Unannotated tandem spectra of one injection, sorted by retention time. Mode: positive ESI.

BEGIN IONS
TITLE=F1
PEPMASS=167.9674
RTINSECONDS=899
82.010 4
84.958 100
102.968 9
125.983 18
126.969 4
128.956 3
131.977 6
132.959 4
133.947 3
141.954 6
142.962 4
143.997 11
145.980 6
147.964 4
149.068 3
152.975 4
155.985 4
162.004 4
166.096 7
END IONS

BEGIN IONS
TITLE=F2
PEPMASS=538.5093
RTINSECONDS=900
183.961 12
226.965 12
243.064 22
278.006 13
299.929 29
307.313 15
354.781 12
426.965 12
433.942 16
439.748 12
457.495 13
480.990 15
489.516 15
494.108 15
498.489 78
498.600 14
498.746 26
498.997 22
507.497 100
507.996 67
518.979 12
519.502 16
END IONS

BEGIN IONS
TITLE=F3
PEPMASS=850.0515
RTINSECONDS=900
247.928 11
319.930 16
339.949 11
386.989 8
411.948 8
451.969 10
523.967 9
542.951 8
543.965 11
547.801 9
563.976 21
564.969 11
583.984 8
586.626 10
675.990 17
676.984 12
688.591 9
705.618 12
715.044 9
736.118 9
808.008 100
850.054 45
END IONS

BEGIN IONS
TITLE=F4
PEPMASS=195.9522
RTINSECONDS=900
83.086 5
90.947 14
98.969 5
100.942 11
106.993 5
111.950 6
111.983 17
113.939 11
114.946 5
129.995 6
132.956 15
134.956 6
142.957 6
149.957 5
150.970 40
152.968 5
153.977 8
155.975 54
156.974 6
173.984 100
191.991 5
194.116 18
END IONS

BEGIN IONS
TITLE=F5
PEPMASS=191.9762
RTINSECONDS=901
90.946 29
99.951 13
100.943 13
105.960 12
107.044 9
121.964 69
123.962 22
131.001 18
131.962 14
134.971 13
144.959 10
144.984 19
146.972 21
148.993 17
149.977 17
150.970 14
155.967 9
164.983 100
167.972 24
172.042 10
174.978 14
191.976 19
END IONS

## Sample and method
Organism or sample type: Mus musculus
Acquired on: maXis
This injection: health: NASH, no IgA; antibiotics: none; extract: ethanol-water (9:1); time: 6 months; method: reverse phase C18, ESI positive, maXis Impact HD; strain: C57Bl/6; treatment: normal chow diet; material: feces; genotype: Iga knockout
Data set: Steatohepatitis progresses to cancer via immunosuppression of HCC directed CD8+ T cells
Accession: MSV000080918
